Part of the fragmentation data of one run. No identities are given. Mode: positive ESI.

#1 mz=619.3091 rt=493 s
(499.359,49);(500.357,19);(539.347,31);(617.369,29);(619.309,999)

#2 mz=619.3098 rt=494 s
(133.084,17);(265.102,14);(499.361,57);(500.364,29);(539.351,19);(617.374,14);(619.310,999)

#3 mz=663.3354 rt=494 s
(543.385,57);(544.388,23);(663.335,999)

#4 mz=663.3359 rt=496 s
(543.384,50);(544.389,19);(559.372,7);(561.404,10);(563.404,14);(583.383,7);(663.336,999)

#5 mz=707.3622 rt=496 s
(587.416,34);(588.421,14);(605.421,18);(607.431,36);(707.362,999)

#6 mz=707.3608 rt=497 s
(257.255,13);(587.409,34);(588.425,22);(605.416,29);(606.433,27);(607.425,18);(608.422,13);(707.361,999)

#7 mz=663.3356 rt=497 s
(543.382,41);(544.385,18);(561.394,14);(563.401,16);(583.368,14);(663.333,999)

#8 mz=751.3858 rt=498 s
(133.087,39);(177.113,45);(221.137,21);(650.452,58);(651.452,21);(652.450,22);(751.387,999)

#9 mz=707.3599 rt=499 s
(133.083,20);(587.409,41);(588.418,20);(606.426,36);(607.431,28);(707.362,999)

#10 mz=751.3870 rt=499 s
(133.085,30);(177.110,33);(631.448,25);(649.450,31);(650.463,49);(651.451,51);(652.452,26);(751.385,999)

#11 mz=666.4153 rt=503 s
(133.089,119);(144.077,76);(166.090,77);(177.112,54);(289.159,50);(333.188,53);(357.216,55);(663.335,443);(664.332,406);(664.427,75);(666.412,999)

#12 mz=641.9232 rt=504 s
(133.085,275);(144.076,165);(166.090,139);(177.112,201);(561.396,999);(562.403,361);(563.408,120);(639.401,553);(640.408,339)

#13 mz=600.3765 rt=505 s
(144.075,51);(166.089,36);(177.111,66);(188.102,40);(221.143,56);(273.197,34);(289.157,33);(333.188,41);(517.372,48);(597.870,56);(598.377,35);(600.376,999)

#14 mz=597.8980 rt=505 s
(133.088,328);(144.077,571);(166.087,251);(177.113,325);(188.101,219);(243.121,166);(289.161,306);(331.175,215);(333.184,290);(377.214,331);(517.378,415);(518.366,208);(595.378,999);(596.385,543)

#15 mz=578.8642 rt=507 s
(133.085,55);(177.116,81);(289.165,56);(333.189,45);(377.221,48);(421.240,43);(578.863,999)

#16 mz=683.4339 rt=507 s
(605.419,26);(683.434,999)

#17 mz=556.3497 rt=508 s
(133.086,44);(144.076,95);(177.110,84);(221.134,35);(289.159,45);(333.189,49);(334.190,38);(553.345,57);(553.848,53);(556.349,999)

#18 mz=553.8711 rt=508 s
(133.085,88);(144.077,80);(166.085,53);(177.111,146);(188.102,49);(287.150,53);(333.186,50);(399.270,48);(465.247,56);(551.354,999);(552.359,367)

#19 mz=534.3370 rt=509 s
(133.085,52);(144.076,51);(166.088,29);(169.198,19);(177.110,35);(188.101,15);(221.138,22);(227.175,125);(228.172,17);(289.161,22);(308.290,22);(309.289,16);(333.187,35);(377.210,28);(525.288,15);(531.329,31);(531.826,21);(532.382,18);(534.336,999)

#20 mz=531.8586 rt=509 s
(131.071,203);(133.088,862);(144.077,761);(155.094,254);(166.089,264);(177.110,820);(199.095,215);(221.135,289);(227.174,999);(289.160,221);(308.294,331);(333.189,848);(334.187,225);(375.201,225);(377.215,590);(385.253,228);(419.224,199);(421.237,179);(525.283,211);(529.357,230)

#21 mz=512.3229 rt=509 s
(102.068,14);(133.086,44);(144.076,34);(166.089,32);(177.112,58);(205.001,19);(221.135,26);(251.076,15);(289.159,24);(333.183,55);(334.186,19);(375.200,19);(377.212,25);(389.216,49);(390.223,23);(391.215,35);(419.220,12);(421.242,17);(463.247,15);(509.323,21);(509.818,28);(510.324,20);(512.322,999)

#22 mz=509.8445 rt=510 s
(102.067,57);(133.085,271);(135.100,53);(144.076,224);(146.092,54);(160.974,75);(162.987,55);(166.087,94);(177.111,449);(188.100,54);(205.001,88);(207.997,55);(221.136,101);(289.160,164);(333.185,210);(334.187,72);(375.194,90);(377.215,167);(387.217,90);(389.215,190);(390.219,128);(391.212,90);(421.231,91);(465.263,61);(507.326,999);(508.331,439)

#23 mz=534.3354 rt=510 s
(133.085,68);(144.076,124);(177.111,63);(188.106,58);(227.173,171);(308.294,75);(309.299,35);(334.192,34);(355.277,52);(531.386,79);(531.825,69);(532.389,59);(534.336,999)

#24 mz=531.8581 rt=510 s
(133.086,456);(144.075,504);(155.101,304);(177.112,999);(210.114,295);(227.172,999);(289.160,329);(308.292,608);(333.185,397);(377.218,371);(490.305,450);(529.362,380)

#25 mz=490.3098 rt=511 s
(133.085,52);(144.076,25);(166.089,25);(177.112,58);(221.133,20);(257.175,15);(289.162,27);(301.198,12);(333.187,43);(345.232,14);(377.213,26);(389.257,13);(399.269,14);(419.218,15);(437.222,12);(451.203,44);(463.246,13);(481.263,13);(487.301,30);(487.362,42);(487.804,38);(488.366,30);(488.810,15);(490.310,999)

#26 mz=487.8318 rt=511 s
(133.085,804);(144.077,855);(146.092,181);(155.101,273);(166.088,215);(177.111,701);(188.102,310);(221.137,317);(289.161,545);(333.188,999);(334.191,172);(375.193,447);(377.211,272);(419.223,190);(437.234,149);(463.251,216);(481.256,232);(485.348,158)

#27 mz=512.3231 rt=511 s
(133.084,71);(144.075,65);(166.092,77);(177.109,97);(205.002,67);(289.159,79);(333.187,129);(389.218,113);(390.218,63);(391.214,51);(509.319,70);(509.819,73);(512.322,999)

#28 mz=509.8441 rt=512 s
(207.012,49);(389.216,87);(421.214,64);(507.329,999);(508.331,557)

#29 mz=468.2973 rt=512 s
(133.086,70);(144.077,52);(166.087,19);(177.113,86);(221.138,40);(277.095,21);(289.161,62);(333.189,55);(355.240,18);(377.212,44);(419.220,20);(437.232,29);(465.291,67);(465.789,56);(466.298,27);(468.296,999)

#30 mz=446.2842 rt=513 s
(133.085,58);(144.077,32);(177.112,56);(233.065,39);(277.088,37);(283.257,37);(289.158,32);(334.184,37);(378.221,37);(437.236,50);(438.238,37);(443.275,42);(443.333,69);(443.772,69);(444.274,33);(444.340,42);(446.282,999)

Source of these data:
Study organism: Homo sapiens
Acquired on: maXis
Sample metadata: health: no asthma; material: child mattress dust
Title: Mattress Dust
Tags: asthma
MassIVE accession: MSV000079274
